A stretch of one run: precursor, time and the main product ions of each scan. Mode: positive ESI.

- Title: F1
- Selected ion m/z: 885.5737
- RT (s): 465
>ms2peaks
260.1210 / 5%
323.0839 / 8%
357.2620 / 5%
367.1114 / 7%
411.1145 / 5%
411.1471 / 13%
412.1422 / 6%
445.3228 / 6%
446.3284 / 6%
471.3339 / 5%
489.3415 / 16%
533.3625 / 9%
534.3763 / 8%
577.3902 / 5%
596.3242 / 6%
864.5955 / 5%
881.4650 / 5%
882.5510 / 6%
882.6023 / 5%
882.6447 / 6%
883.5809 / 6%
885.5681 / 100%
$$$$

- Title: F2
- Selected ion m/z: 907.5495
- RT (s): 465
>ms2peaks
85.1013 / 2%
87.0439 / 5%
88.0415 / 2%
118.0914 / 3%
219.1344 / 3%
295.2001 / 2%
306.1200 / 2%
311.2173 / 2%
313.2325 / 2%
337.1002 / 3%
433.8092 / 2%
435.2707 / 2%
445.3163 / 2%
503.2933 / 3%
524.9899 / 2%
535.3132 / 3%
593.2664 / 2%
812.0748 / 2%
903.6104 / 3%
905.6199 / 3%
905.9864 / 2%
907.5520 / 100%
$$$$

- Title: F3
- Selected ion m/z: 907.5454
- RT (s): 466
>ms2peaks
85.0976 / 2%
89.0590 / 3%
133.0810 / 2%
136.0778 / 2%
281.0414 / 2%
329.1707 / 2%
445.3130 / 2%
449.3181 / 2%
459.2105 / 2%
483.3933 / 2%
489.3324 / 2%
533.3727 / 2%
553.3196 / 2%
593.2772 / 2%
593.3341 / 5%
641.3569 / 2%
863.5724 / 2%
904.6625 / 2%
904.9503 / 2%
905.5032 / 2%
905.5958 / 2%
907.5526 / 100%
$$$$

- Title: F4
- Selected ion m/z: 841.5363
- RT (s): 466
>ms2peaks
80.9718 / 3%
177.1127 / 4%
323.0818 / 6%
325.3078 / 3%
367.1189 / 8%
382.1621 / 3%
383.2760 / 3%
411.1405 / 7%
427.3081 / 7%
445.3154 / 10%
485.3110 / 3%
489.3403 / 18%
490.3408 / 4%
490.3693 / 4%
551.3016 / 4%
641.8838 / 4%
821.5637 / 5%
838.4156 / 4%
838.5876 / 4%
839.5572 / 5%
839.5893 / 5%
841.5424 / 100%
$$$$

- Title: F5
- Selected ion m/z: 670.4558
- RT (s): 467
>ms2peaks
117.0920 / 7%
175.1288 / 11%
186.1301 / 6%
215.1467 / 9%
273.1101 / 6%
273.1845 / 11%
325.2058 / 20%
365.0099 / 6%
365.1310 / 17%
366.1414 / 9%
427.2808 / 6%
487.3208 / 10%
559.5312 / 6%
659.4540 / 7%
660.4933 / 6%
667.3858 / 8%
667.4293 / 13%
667.5104 / 24%
667.9797 / 17%
668.4887 / 21%
668.5402 / 8%
670.4528 / 100%
$$$$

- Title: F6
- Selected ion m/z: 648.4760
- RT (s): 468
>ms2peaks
87.0443 / 10%
99.0781 / 8%
101.0928 / 7%
109.0994 / 7%
115.0734 / 18%
117.0898 / 75%
135.0980 / 11%
137.1092 / 10%
166.1259 / 11%
175.1323 / 34%
176.1366 / 10%
204.1539 / 23%
233.1745 / 33%
245.1460 / 8%
264.2660 / 9%
337.1031 / 100%
338.1047 / 18%
407.2988 / 7%
614.9471 / 7%
641.4123 / 15%
645.4498 / 13%
646.4824 / 8%
$$$$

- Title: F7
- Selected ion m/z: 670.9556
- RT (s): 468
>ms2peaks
81.0273 / 6%
99.0787 / 6%
117.0918 / 9%
186.1234 / 11%
233.1695 / 9%
244.1622 / 6%
249.1394 / 5%
267.0546 / 5%
273.1848 / 9%
302.2114 / 5%
365.1368 / 10%
366.1428 / 6%
563.3915 / 5%
617.3040 / 6%
663.4221 / 7%
667.4741 / 7%
667.5117 / 6%
667.9846 / 11%
668.3842 / 6%
668.4991 / 12%
668.9799 / 6%
670.9585 / 100%
$$$$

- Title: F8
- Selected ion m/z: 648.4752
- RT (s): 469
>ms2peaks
87.0443 / 7%
99.0808 / 4%
115.0723 / 7%
117.0899 / 56%
118.0938 / 5%
137.1044 / 14%
166.0912 / 7%
172.9336 / 4%
175.1318 / 28%
204.1535 / 5%
233.1714 / 14%
291.2004 / 5%
307.2450 / 5%
337.1046 / 100%
338.1076 / 18%
367.2708 / 6%
630.6252 / 6%
641.4139 / 10%
645.3487 / 6%
645.4292 / 7%
645.4867 / 7%
648.4780 / 8%
$$$$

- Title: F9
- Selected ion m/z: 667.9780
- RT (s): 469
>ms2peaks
101.0933 / 12%
117.0916 / 31%
175.1113 / 12%
175.1363 / 13%
186.1160 / 15%
215.1449 / 47%
234.1834 / 14%
244.1652 / 19%
273.1854 / 27%
302.2084 / 37%
325.1959 / 32%
357.2632 / 13%
365.1376 / 21%
401.2844 / 28%
447.2836 / 15%
621.4161 / 13%
657.8611 / 13%
659.4643 / 20%
664.4050 / 19%
665.4335 / 100%
666.4449 / 44%
667.9806 / 30%
$$$$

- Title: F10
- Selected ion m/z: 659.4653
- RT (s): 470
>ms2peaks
81.0298 / 17%
101.0950 / 11%
117.0900 / 100%
118.0931 / 15%
157.0994 / 14%
175.1309 / 58%
186.1229 / 65%
215.1456 / 69%
233.1759 / 51%
234.1828 / 16%
244.1647 / 25%
273.1922 / 26%
291.2196 / 17%
292.2185 / 16%
302.2077 / 14%
331.1928 / 11%
349.2637 / 12%
389.2474 / 17%
447.2894 / 18%
621.4050 / 11%
643.4471 / 18%
656.4271 / 12%
$$$$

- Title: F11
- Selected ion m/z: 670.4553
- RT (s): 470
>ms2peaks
117.0907 / 8%
175.1366 / 4%
215.1429 / 7%
233.1845 / 3%
244.1623 / 5%
273.1869 / 2%
302.2173 / 2%
365.1397 / 6%
366.1400 / 4%
389.2571 / 3%
447.2889 / 3%
621.4220 / 2%
622.4276 / 2%
659.4606 / 4%
660.4704 / 2%
663.4212 / 3%
667.3790 / 2%
667.4489 / 6%
667.5120 / 6%
667.9791 / 7%
668.4772 / 8%
670.4543 / 100%
$$$$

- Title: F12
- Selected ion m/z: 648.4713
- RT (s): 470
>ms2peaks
79.0628 / 8%
87.0427 / 14%
99.0769 / 8%
101.0953 / 11%
108.0819 / 10%
115.0733 / 6%
117.0905 / 50%
137.1051 / 18%
157.1227 / 9%
166.1306 / 5%
175.1322 / 50%
204.1564 / 11%
233.1743 / 38%
262.2007 / 9%
264.2681 / 10%
277.1006 / 7%
291.2157 / 6%
337.1020 / 100%
338.1039 / 12%
641.4062 / 11%
645.4164 / 7%
646.4911 / 7%
$$$$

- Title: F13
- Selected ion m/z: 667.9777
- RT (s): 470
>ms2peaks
101.0951 / 12%
117.0894 / 28%
175.1333 / 25%
215.1467 / 20%
233.1754 / 12%
244.1644 / 31%
273.1875 / 15%
303.2130 / 9%
323.0941 / 10%
325.1914 / 9%
357.2622 / 21%
358.2701 / 11%
365.1395 / 14%
389.2561 / 8%
505.3384 / 11%
659.4772 / 11%
663.4395 / 9%
664.4744 / 9%
665.3396 / 9%
665.4413 / 100%
666.4296 / 21%
667.9789 / 43%
$$$$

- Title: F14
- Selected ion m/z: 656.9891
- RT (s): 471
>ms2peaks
115.0754 / 22%
117.0896 / 100%
157.1022 / 27%
157.1234 / 24%
175.1335 / 43%
186.1236 / 77%
204.1538 / 25%
215.1419 / 42%
233.1740 / 55%
244.1698 / 39%
262.1968 / 16%
273.1835 / 32%
331.2250 / 19%
337.1029 / 16%
407.3045 / 24%
425.3139 / 16%
505.3445 / 24%
563.3684 / 16%
643.4446 / 16%
654.9012 / 16%
655.4041 / 17%
655.4707 / 23%
$$$$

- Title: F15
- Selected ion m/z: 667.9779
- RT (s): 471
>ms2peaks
117.0904 / 46%
175.1347 / 31%
186.1233 / 46%
215.1453 / 17%
233.1791 / 14%
244.1649 / 38%
302.2078 / 13%
311.2900 / 10%
325.1939 / 17%
331.2227 / 11%
357.2592 / 19%
365.1399 / 18%
401.2920 / 20%
445.2694 / 13%
447.2923 / 23%
621.4255 / 18%
659.4528 / 17%
659.9565 / 12%
665.4379 / 100%
666.3498 / 20%
666.4468 / 30%
667.9846 / 20%
$$$$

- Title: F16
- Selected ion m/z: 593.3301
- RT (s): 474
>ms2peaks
178.2006 / 6%
183.0229 / 12%
206.0651 / 8%
257.0360 / 8%
263.1703 / 7%
269.2159 / 6%
310.2432 / 7%
310.3084 / 11%
311.3158 / 17%
312.3313 / 8%
325.1823 / 7%
463.1962 / 7%
470.3325 / 11%
537.2686 / 16%
538.2586 / 7%
539.2943 / 8%
575.4703 / 16%
591.2548 / 6%
591.3267 / 7%
591.3870 / 17%
591.4614 / 8%
593.3270 / 100%
$$$$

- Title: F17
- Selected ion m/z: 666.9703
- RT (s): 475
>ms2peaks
99.0780 / 8%
115.0720 / 10%
117.0906 / 19%
146.9793 / 9%
157.1245 / 8%
175.1316 / 7%
213.0552 / 7%
215.1434 / 13%
278.9933 / 13%
289.1894 / 8%
311.2962 / 10%
357.2575 / 18%
365.1358 / 19%
375.0695 / 8%
389.2512 / 11%
393.2008 / 8%
621.4106 / 10%
663.4523 / 8%
664.5217 / 8%
664.5993 / 8%
665.3312 / 9%
665.4337 / 100%
$$$$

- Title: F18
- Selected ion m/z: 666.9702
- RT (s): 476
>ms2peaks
115.0742 / 10%
117.0875 / 17%
157.1227 / 12%
175.1308 / 16%
186.1229 / 9%
215.1520 / 8%
243.1541 / 12%
272.1703 / 11%
279.0602 / 13%
313.2422 / 9%
325.1994 / 9%
357.2638 / 24%
358.2645 / 17%
365.1389 / 10%
401.2937 / 9%
496.2681 / 10%
631.1304 / 8%
657.0375 / 10%
663.4594 / 8%
664.5724 / 8%
665.4415 / 100%
666.9742 / 24%
$$$$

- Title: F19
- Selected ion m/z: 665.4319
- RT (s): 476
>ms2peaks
115.0765 / 11%
117.0892 / 12%
191.0124 / 7%
214.1406 / 7%
243.1622 / 8%
244.1648 / 7%
245.1319 / 7%
311.2985 / 8%
313.2379 / 11%
323.0881 / 11%
325.1939 / 13%
357.2579 / 29%
365.1377 / 12%
389.2404 / 8%
393.2039 / 8%
419.2160 / 7%
447.2889 / 8%
662.4229 / 9%
663.3770 / 8%
663.4669 / 9%
663.8370 / 6%
665.4345 / 100%
$$$$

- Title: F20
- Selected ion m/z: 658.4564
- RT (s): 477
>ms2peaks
81.0277 / 21%
99.0776 / 23%
101.0920 / 13%
115.0748 / 64%
117.0902 / 62%
157.1001 / 19%
173.1157 / 13%
175.1311 / 20%
185.1160 / 100%
186.1206 / 16%
214.1361 / 48%
233.1728 / 31%
243.1580 / 22%
271.1833 / 14%
273.1933 / 17%
387.2394 / 17%
503.3216 / 22%
509.2778 / 19%
510.2725 / 14%
643.4563 / 33%
655.4426 / 23%
655.4813 / 19%
$$$$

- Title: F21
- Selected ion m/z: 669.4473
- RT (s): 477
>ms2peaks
87.0435 / 8%
101.0938 / 12%
115.0735 / 10%
117.0891 / 7%
215.1447 / 8%
264.2698 / 5%
271.0791 / 7%
296.2262 / 5%
322.2355 / 5%
325.1943 / 6%
357.2701 / 7%
365.1415 / 11%
407.2024 / 7%
543.1809 / 6%
589.4305 / 5%
655.5020 / 5%
665.4446 / 5%
666.4472 / 27%
666.7395 / 5%
666.9703 / 16%
667.4739 / 17%
669.4491 / 100%
$$$$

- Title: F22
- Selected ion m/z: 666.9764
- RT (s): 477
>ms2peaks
81.0688 / 10%
115.0739 / 26%
175.1322 / 13%
193.1519 / 8%
233.1799 / 9%
272.1850 / 8%
313.1773 / 9%
313.2241 / 16%
331.2235 / 9%
337.1102 / 9%
344.0174 / 8%
357.2639 / 34%
358.2654 / 11%
365.1319 / 10%
369.2310 / 14%
389.2548 / 10%
391.2160 / 8%
642.0840 / 9%
664.3992 / 8%
664.4688 / 16%
665.4286 / 100%
666.9714 / 11%
$$$$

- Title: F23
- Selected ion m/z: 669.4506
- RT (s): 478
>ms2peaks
115.0760 / 13%
117.0924 / 16%
157.0980 / 11%
175.1348 / 17%
185.1133 / 13%
214.1366 / 17%
231.1570 / 9%
243.1611 / 11%
244.1698 / 12%
277.0704 / 12%
311.2923 / 17%
365.1305 / 9%
402.2896 / 11%
458.2908 / 10%
487.3268 / 10%
603.1683 / 9%
665.4194 / 11%
666.4406 / 28%
666.9691 / 20%
667.4517 / 14%
667.4982 / 13%
669.4514 / 100%
$$$$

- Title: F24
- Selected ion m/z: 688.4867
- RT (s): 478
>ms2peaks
81.0341 / 37%
102.0650 / 39%
115.0752 / 61%
117.0897 / 100%
175.1346 / 57%
178.9967 / 35%
186.1283 / 93%
243.1687 / 37%
245.1336 / 38%
251.1763 / 37%
273.1880 / 66%
291.2152 / 53%
312.1431 / 35%
371.1683 / 49%
444.3859 / 42%
447.3000 / 42%
448.1485 / 39%
497.2762 / 57%
685.9084 / 75%
685.9771 / 38%
686.3724 / 50%
688.4948 / 48%
$$$$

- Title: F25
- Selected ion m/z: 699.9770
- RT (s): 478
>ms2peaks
101.0938 / 9%
111.0782 / 8%
117.0883 / 13%
124.9983 / 10%
184.0767 / 34%
206.1399 / 10%
215.1447 / 19%
233.1761 / 13%
244.1675 / 14%
331.2090 / 11%
360.7423 / 11%
365.1363 / 11%
389.2427 / 10%
524.4950 / 11%
540.4662 / 16%
541.4616 / 10%
659.0111 / 9%
679.4570 / 10%
692.4597 / 15%
696.4633 / 9%
697.4968 / 36%
699.9830 / 100%
$$$$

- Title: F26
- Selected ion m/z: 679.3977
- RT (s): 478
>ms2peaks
101.0948 / 8%
117.0894 / 42%
137.1051 / 9%
175.1334 / 27%
204.1533 / 28%
229.0364 / 6%
230.9138 / 7%
233.1739 / 7%
337.0755 / 9%
337.1114 / 21%
338.1043 / 13%
357.2822 / 7%
365.1380 / 100%
366.1442 / 15%
508.5089 / 8%
509.2749 / 8%
509.5037 / 8%
624.3465 / 8%
631.3898 / 7%
677.3958 / 17%
677.4636 / 7%
679.4006 / 76%
$$$$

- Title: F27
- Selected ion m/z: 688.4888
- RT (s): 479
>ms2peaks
99.0806 / 74%
101.0675 / 49%
101.0924 / 39%
117.0918 / 100%
118.0903 / 43%
157.0998 / 44%
157.1225 / 39%
175.1287 / 53%
178.9958 / 36%
186.1250 / 77%
197.0062 / 90%
215.1451 / 44%
233.1766 / 76%
273.1768 / 56%
291.2177 / 83%
323.6741 / 37%
357.2761 / 48%
371.2414 / 37%
395.1991 / 37%
680.4553 / 46%
685.4543 / 71%
686.4939 / 48%
$$$$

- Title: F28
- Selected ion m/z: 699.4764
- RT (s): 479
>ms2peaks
121.0606 / 2%
175.1302 / 8%
186.1195 / 2%
215.1539 / 4%
257.1761 / 3%
265.0047 / 2%
273.1891 / 3%
281.1852 / 2%
302.2145 / 3%
312.2916 / 3%
365.0607 / 2%
365.1188 / 2%
430.3053 / 2%
506.4701 / 3%
524.4901 / 3%
555.2809 / 2%
690.7781 / 2%
692.4471 / 2%
696.3196 / 3%
696.9963 / 19%
697.5012 / 10%
699.4816 / 100%
$$$$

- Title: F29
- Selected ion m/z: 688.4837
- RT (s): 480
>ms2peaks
89.0581 / 19%
117.0901 / 100%
175.1360 / 46%
186.1257 / 45%
197.0080 / 19%
215.1441 / 44%
233.1767 / 28%
234.1775 / 14%
244.1700 / 21%
258.1708 / 14%
273.1876 / 21%
281.2505 / 16%
291.2177 / 26%
357.2773 / 23%
395.2027 / 11%
442.3572 / 12%
447.2892 / 14%
479.2612 / 20%
480.2664 / 13%
685.3019 / 11%
685.8913 / 13%
686.4752 / 20%
$$$$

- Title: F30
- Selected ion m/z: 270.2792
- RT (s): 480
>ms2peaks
84.0752 / 6%
160.1104 / 4%
162.2087 / 4%
228.2383 / 8%
252.2691 / 4%
268.2748 / 3%
270.2799 / 100%
$$$$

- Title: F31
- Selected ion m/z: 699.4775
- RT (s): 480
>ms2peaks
81.0287 / 2%
115.0748 / 2%
117.0892 / 7%
175.1277 / 3%
184.0721 / 7%
186.1348 / 2%
215.1464 / 4%
244.1691 / 4%
273.1910 / 5%
291.2125 / 2%
302.2028 / 2%
311.2980 / 3%
360.2471 / 3%
545.3616 / 2%
621.4159 / 3%
679.4577 / 3%
688.4919 / 4%
688.9922 / 3%
696.4350 / 2%
696.9973 / 18%
697.5005 / 14%
699.4778 / 100%
$$$$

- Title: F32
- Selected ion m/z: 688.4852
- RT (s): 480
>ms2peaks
89.0604 / 15%
101.0963 / 19%
115.0704 / 19%
117.0897 / 100%
157.1036 / 18%
175.1319 / 50%
176.1383 / 19%
186.1252 / 77%
215.1441 / 54%
233.1754 / 31%
244.1587 / 18%
273.1815 / 17%
302.2090 / 35%
313.2327 / 17%
331.2290 / 17%
389.2653 / 20%
447.2935 / 17%
497.2661 / 17%
564.3789 / 15%
685.4603 / 14%
686.5026 / 15%
688.4949 / 23%
$$$$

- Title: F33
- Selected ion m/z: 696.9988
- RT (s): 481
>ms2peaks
115.0722 / 21%
117.0893 / 22%
157.1037 / 21%
157.1227 / 20%
175.1351 / 15%
186.1180 / 30%
215.1440 / 58%
233.1738 / 32%
244.1642 / 40%
273.1878 / 19%
291.2130 / 17%
313.1992 / 19%
371.2436 / 20%
389.2477 / 28%
440.3166 / 15%
505.3203 / 22%
662.1371 / 17%
680.4656 / 19%
688.4972 / 24%
694.4345 / 16%
695.4393 / 22%
696.9991 / 100%
$$$$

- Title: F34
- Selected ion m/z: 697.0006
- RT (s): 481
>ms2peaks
117.0899 / 61%
175.1317 / 52%
186.1339 / 16%
206.1399 / 11%
233.1777 / 36%
242.1901 / 12%
244.1688 / 20%
273.1877 / 19%
291.2135 / 13%
293.2061 / 12%
302.2149 / 18%
309.2803 / 11%
337.1062 / 11%
447.2857 / 16%
678.4517 / 11%
686.0126 / 15%
687.0550 / 13%
688.4871 / 37%
689.4719 / 14%
694.5195 / 18%
695.4613 / 14%
697.0010 / 100%
$$$$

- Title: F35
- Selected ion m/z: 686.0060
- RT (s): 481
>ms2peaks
81.0285 / 35%
99.0789 / 41%
101.0950 / 28%
117.0905 / 80%
157.1037 / 48%
175.1337 / 100%
186.1235 / 81%
215.1446 / 40%
233.1726 / 21%
242.1891 / 23%
244.1652 / 48%
270.7091 / 35%
273.1838 / 45%
291.2174 / 48%
313.1999 / 22%
331.2262 / 21%
447.2921 / 25%
505.3285 / 29%
621.4163 / 25%
679.4506 / 35%
683.3933 / 22%
683.4698 / 21%
$$$$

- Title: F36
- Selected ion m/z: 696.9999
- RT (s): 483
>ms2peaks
81.0298 / 13%
99.0781 / 12%
117.0894 / 42%
159.1010 / 12%
175.1339 / 48%
186.1175 / 40%
215.1475 / 37%
233.1713 / 36%
244.1669 / 42%
273.1696 / 29%
293.1742 / 14%
299.2622 / 13%
302.2065 / 45%
331.2320 / 17%
360.7493 / 12%
389.2503 / 14%
447.2982 / 33%
524.5165 / 14%
679.4606 / 23%
688.4905 / 27%
695.0229 / 14%
696.9962 / 100%
$$$$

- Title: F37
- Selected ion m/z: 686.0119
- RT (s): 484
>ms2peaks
81.0302 / 37%
87.0423 / 20%
115.0743 / 42%
117.0901 / 65%
157.1187 / 27%
175.1320 / 68%
186.1192 / 54%
215.1465 / 77%
233.1734 / 34%
244.1655 / 100%
273.1890 / 46%
291.2121 / 26%
313.1974 / 24%
331.2103 / 32%
349.2589 / 23%
367.2609 / 20%
389.2629 / 28%
418.2881 / 20%
447.2945 / 45%
505.3311 / 36%
563.3713 / 33%
621.4337 / 41%
$$$$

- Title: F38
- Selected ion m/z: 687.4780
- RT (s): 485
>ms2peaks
81.0298 / 32%
99.0791 / 27%
101.0933 / 19%
115.0727 / 26%
117.0908 / 86%
175.1307 / 41%
185.1186 / 27%
186.1250 / 50%
215.1468 / 100%
233.1734 / 38%
244.1646 / 35%
262.1967 / 27%
273.1879 / 21%
291.2137 / 28%
302.2115 / 17%
389.2469 / 38%
445.2870 / 16%
447.2908 / 31%
505.3371 / 29%
563.3724 / 21%
621.4156 / 27%
679.4550 / 17%
$$$$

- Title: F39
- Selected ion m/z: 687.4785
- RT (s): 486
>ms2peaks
81.0271 / 32%
101.0938 / 36%
115.0744 / 29%
117.0884 / 100%
157.1200 / 33%
175.1352 / 63%
185.1140 / 40%
186.1234 / 50%
215.1448 / 45%
233.1736 / 56%
244.1679 / 57%
272.1904 / 26%
291.2167 / 39%
302.2073 / 52%
331.2304 / 26%
349.2559 / 30%
389.2649 / 30%
447.2982 / 32%
503.3187 / 44%
504.3236 / 33%
505.3202 / 32%
563.3791 / 39%
$$$$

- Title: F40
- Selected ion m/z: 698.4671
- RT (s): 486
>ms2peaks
115.0731 / 15%
117.0888 / 43%
175.1307 / 9%
184.0762 / 10%
245.1911 / 9%
273.1877 / 24%
302.2001 / 11%
313.1966 / 16%
329.1884 / 9%
387.2273 / 9%
389.2559 / 16%
447.2988 / 14%
505.3349 / 10%
561.3638 / 8%
561.4404 / 12%
680.4838 / 11%
689.4938 / 15%
695.4706 / 11%
695.5707 / 14%
695.9938 / 12%
696.4761 / 9%
698.4717 / 100%
$$$$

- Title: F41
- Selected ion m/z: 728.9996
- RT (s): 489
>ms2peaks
81.0298 / 6%
101.0932 / 6%
117.0892 / 16%
184.0864 / 7%
233.1703 / 5%
255.1606 / 7%
289.1991 / 5%
302.2147 / 5%
337.1021 / 5%
353.2044 / 6%
357.2740 / 9%
358.2961 / 5%
414.2969 / 5%
725.4927 / 16%
725.6016 / 20%
726.0202 / 23%
726.1666 / 6%
726.4533 / 7%
726.5229 / 32%
727.0333 / 12%
727.4265 / 7%
728.9969 / 100%
$$$$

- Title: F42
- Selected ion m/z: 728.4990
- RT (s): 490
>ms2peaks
99.0792 / 6%
117.0921 / 8%
175.0370 / 3%
186.1217 / 4%
215.1482 / 3%
233.1751 / 4%
244.1750 / 5%
261.1691 / 3%
273.1894 / 4%
390.2522 / 3%
621.4053 / 3%
677.4946 / 3%
717.5089 / 4%
718.5026 / 5%
724.5928 / 7%
724.9727 / 4%
725.4697 / 5%
725.6168 / 5%
725.9714 / 3%
726.0266 / 12%
726.5200 / 14%
728.5000 / 100%
$$$$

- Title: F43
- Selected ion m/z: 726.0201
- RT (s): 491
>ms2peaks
87.0417 / 17%
99.0809 / 12%
101.0943 / 16%
117.0894 / 28%
175.1340 / 34%
233.1748 / 15%
244.1667 / 34%
273.1868 / 26%
302.2079 / 11%
331.2223 / 12%
337.1059 / 13%
349.2614 / 12%
593.3248 / 32%
621.3240 / 33%
679.4554 / 11%
717.5110 / 12%
723.3936 / 75%
723.4847 / 32%
723.5891 / 50%
724.4132 / 32%
724.4676 / 40%
726.0193 / 100%
$$$$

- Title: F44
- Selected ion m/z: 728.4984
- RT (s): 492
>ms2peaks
117.0903 / 9%
157.1214 / 3%
175.1350 / 7%
186.1234 / 5%
215.1432 / 4%
233.1726 / 4%
244.1644 / 5%
273.1917 / 3%
302.2114 / 3%
360.2593 / 2%
389.2487 / 3%
448.2945 / 3%
505.3371 / 4%
563.3771 / 3%
621.4189 / 4%
718.0050 / 3%
725.4902 / 3%
725.9637 / 3%
726.0206 / 17%
726.1742 / 3%
726.5278 / 12%
728.4973 / 100%
$$$$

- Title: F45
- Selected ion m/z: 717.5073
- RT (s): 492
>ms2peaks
81.0278 / 20%
99.0779 / 32%
115.0730 / 16%
117.0902 / 100%
118.0941 / 15%
157.1034 / 13%
175.1325 / 66%
186.1228 / 45%
215.1450 / 48%
233.1723 / 29%
244.1659 / 26%
273.1862 / 38%
291.2164 / 12%
299.7276 / 11%
302.2104 / 22%
331.2141 / 22%
389.2494 / 17%
447.2958 / 21%
505.3386 / 15%
563.3795 / 21%
603.4134 / 11%
621.4169 / 21%
$$$$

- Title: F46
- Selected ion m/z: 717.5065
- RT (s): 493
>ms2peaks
81.0285 / 19%
99.0785 / 25%
101.0950 / 14%
115.0738 / 19%
117.0897 / 100%
175.1304 / 54%
186.1252 / 68%
215.1448 / 88%
233.1734 / 54%
244.1656 / 59%
264.1801 / 17%
273.1882 / 60%
302.2115 / 18%
302.7131 / 13%
371.2360 / 17%
389.2498 / 18%
447.2929 / 20%
505.3416 / 30%
506.3412 / 14%
621.4233 / 14%
679.4603 / 15%
717.5036 / 17%
$$$$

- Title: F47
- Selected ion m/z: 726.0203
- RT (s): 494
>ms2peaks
99.0791 / 13%
101.0958 / 11%
117.0893 / 46%
157.1262 / 15%
175.1308 / 40%
215.1426 / 24%
233.1771 / 14%
244.1654 / 20%
273.1890 / 22%
302.2093 / 14%
389.2568 / 11%
447.2908 / 12%
621.4213 / 20%
717.5083 / 24%
718.0151 / 22%
722.5863 / 17%
723.3893 / 26%
723.4912 / 11%
723.5853 / 13%
724.3905 / 14%
724.4625 / 26%
726.0187 / 100%
$$$$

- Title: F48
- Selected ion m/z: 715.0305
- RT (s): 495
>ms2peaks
81.0280 / 17%
99.0791 / 31%
101.0948 / 16%
115.0747 / 25%
117.0904 / 100%
157.1051 / 32%
157.1205 / 32%
175.1320 / 59%
186.1242 / 51%
215.1451 / 54%
233.1756 / 28%
244.1616 / 38%
255.1567 / 30%
273.1847 / 57%
291.2153 / 15%
302.2069 / 33%
331.2082 / 16%
389.2463 / 27%
418.2869 / 21%
447.2928 / 40%
505.3344 / 20%
563.3719 / 23%
$$$$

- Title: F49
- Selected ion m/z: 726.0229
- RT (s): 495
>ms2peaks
99.0795 / 15%
115.0733 / 22%
117.0895 / 34%
157.1080 / 13%
175.1321 / 28%
215.1458 / 15%
233.1685 / 11%
244.1649 / 18%
273.1846 / 25%
291.2182 / 11%
302.2099 / 11%
331.2286 / 16%
389.2632 / 11%
447.2938 / 18%
679.4581 / 11%
717.5182 / 11%
718.0026 / 11%
723.3973 / 34%
723.4924 / 17%
724.4037 / 15%
724.4765 / 19%
726.0216 / 100%
$$$$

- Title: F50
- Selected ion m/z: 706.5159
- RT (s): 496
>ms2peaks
87.0426 / 16%
99.0782 / 26%
101.0955 / 25%
108.0830 / 34%
115.0741 / 23%
117.0889 / 100%
137.1055 / 49%
157.1181 / 23%
166.1266 / 22%
175.1301 / 67%
184.0737 / 73%
204.1531 / 48%
233.1721 / 69%
262.1942 / 55%
291.2168 / 33%
349.2618 / 15%
365.1343 / 56%
367.2696 / 21%
702.9489 / 24%
703.4565 / 18%
703.6473 / 16%
704.5659 / 14%
$$$$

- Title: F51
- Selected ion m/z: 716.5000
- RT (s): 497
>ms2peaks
99.0789 / 61%
115.0735 / 52%
117.0906 / 100%
157.1205 / 42%
159.1389 / 29%
175.1310 / 37%
185.1171 / 60%
186.1225 / 28%
214.1360 / 45%
215.1454 / 99%
233.1764 / 47%
243.1575 / 36%
244.1656 / 42%
272.1755 / 38%
273.1844 / 69%
291.2184 / 24%
302.2147 / 43%
331.2094 / 30%
349.2611 / 22%
447.2933 / 46%
679.4698 / 30%
713.9871 / 33%
$$$$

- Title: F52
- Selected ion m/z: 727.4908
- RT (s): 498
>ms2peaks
81.0311 / 10%
117.0901 / 44%
157.1221 / 10%
175.1342 / 9%
215.1445 / 11%
233.1728 / 16%
273.1822 / 14%
331.2226 / 13%
389.2419 / 22%
417.2852 / 8%
447.2917 / 16%
621.4140 / 10%
622.4240 / 8%
679.4557 / 9%
717.5059 / 10%
723.4756 / 9%
724.3992 / 13%
724.4764 / 15%
724.9523 / 11%
725.0145 / 25%
725.5138 / 30%
727.4902 / 100%
$$$$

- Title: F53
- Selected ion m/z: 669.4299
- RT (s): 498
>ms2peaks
87.0424 / 48%
145.0822 / 5%
200.1228 / 6%
207.0634 / 5%
229.1377 / 6%
233.1733 / 9%
258.1589 / 9%
261.1086 / 5%
283.0083 / 6%
287.6835 / 6%
313.3014 / 5%
316.2142 / 6%
337.1028 / 6%
365.1422 / 18%
407.2126 / 6%
520.6831 / 7%
646.4442 / 8%
662.7802 / 5%
665.4305 / 7%
666.9547 / 45%
667.4538 / 26%
669.4289 / 100%
$$$$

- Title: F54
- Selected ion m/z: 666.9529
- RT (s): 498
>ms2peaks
87.0421 / 100%
99.0791 / 15%
117.0904 / 25%
203.1255 / 16%
229.1421 / 18%
256.2005 / 18%
258.1680 / 17%
311.2950 / 14%
325.1946 / 26%
365.1301 / 32%
495.2634 / 16%
524.6248 / 14%
599.4238 / 22%
646.4252 / 14%
649.4628 / 14%
663.4241 / 24%
663.4582 / 32%
664.4550 / 24%
664.5067 / 14%
664.9749 / 48%
665.4456 / 42%
666.9499 / 96%
$$$$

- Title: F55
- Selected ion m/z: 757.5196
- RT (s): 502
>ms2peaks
117.0897 / 5%
157.1246 / 2%
186.1199 / 2%
215.1445 / 4%
233.1716 / 2%
244.1678 / 3%
273.1836 / 3%
302.2083 / 3%
313.2073 / 2%
365.1359 / 4%
366.1430 / 2%
389.2479 / 2%
473.3102 / 2%
505.3297 / 2%
563.3862 / 2%
621.4148 / 3%
737.4955 / 2%
746.5278 / 2%
747.0221 / 4%
755.0404 / 16%
755.5398 / 14%
757.5201 / 100%
$$$$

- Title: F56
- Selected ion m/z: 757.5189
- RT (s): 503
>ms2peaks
117.0896 / 5%
157.1049 / 1%
175.1316 / 4%
186.1219 / 4%
215.1425 / 4%
233.1729 / 1%
273.1840 / 3%
302.2073 / 1%
331.2126 / 1%
365.1375 / 4%
371.2477 / 1%
447.2919 / 3%
505.3320 / 2%
563.3715 / 2%
621.4316 / 2%
679.4667 / 1%
746.5182 / 3%
747.5491 / 1%
755.0405 / 14%
755.4620 / 2%
755.5456 / 15%
757.5206 / 100%
$$$$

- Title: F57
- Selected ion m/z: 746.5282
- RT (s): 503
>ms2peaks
87.0422 / 17%
99.0786 / 26%
115.0740 / 34%
117.0893 / 100%
157.1188 / 14%
175.1328 / 53%
186.1218 / 33%
204.1521 / 10%
215.1470 / 33%
233.1751 / 36%
244.1662 / 23%
273.1884 / 19%
302.2089 / 15%
313.1993 / 11%
389.2493 / 21%
447.2934 / 20%
448.2941 / 11%
505.3319 / 28%
563.3802 / 19%
679.4545 / 15%
737.5090 / 17%
744.8426 / 30%
$$$$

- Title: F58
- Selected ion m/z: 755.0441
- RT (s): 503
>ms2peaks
81.0296 / 15%
101.0941 / 17%
117.0902 / 24%
175.1311 / 30%
186.1230 / 12%
215.1420 / 19%
233.1705 / 14%
273.1701 / 12%
273.1926 / 17%
302.2066 / 10%
349.2512 / 11%
365.1331 / 18%
371.2368 / 12%
389.2534 / 13%
447.2949 / 17%
505.3329 / 14%
563.3724 / 11%
746.5302 / 15%
747.0233 / 12%
753.0662 / 11%
753.5034 / 11%
755.0464 / 100%
$$$$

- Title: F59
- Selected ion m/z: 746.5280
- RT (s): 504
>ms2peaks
81.0292 / 24%
99.0782 / 32%
108.0844 / 15%
117.0888 / 100%
157.1029 / 23%
157.1169 / 19%
175.1333 / 59%
186.1232 / 54%
215.1428 / 67%
233.1757 / 31%
244.1659 / 36%
273.1865 / 33%
302.7072 / 22%
331.2237 / 18%
389.2491 / 38%
447.2928 / 26%
503.3165 / 16%
505.3359 / 26%
563.3693 / 23%
621.4219 / 34%
737.4971 / 20%
744.8433 / 22%
$$$$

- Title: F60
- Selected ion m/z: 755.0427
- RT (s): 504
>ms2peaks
81.0306 / 13%
117.0897 / 72%
175.1307 / 35%
186.1246 / 26%
215.1442 / 23%
233.1758 / 26%
244.1674 / 19%
273.1872 / 15%
302.2078 / 29%
331.2175 / 21%
389.2503 / 38%
447.2984 / 23%
505.3217 / 14%
563.3708 / 19%
621.4203 / 23%
679.4615 / 28%
680.4642 / 16%
737.4984 / 14%
746.5292 / 18%
752.5689 / 21%
753.0582 / 21%
755.0417 / 100%
$$$$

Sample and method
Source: Homo sapiens
Mass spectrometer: maXis
This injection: material: feces
Project: Danone fermentation study
Repository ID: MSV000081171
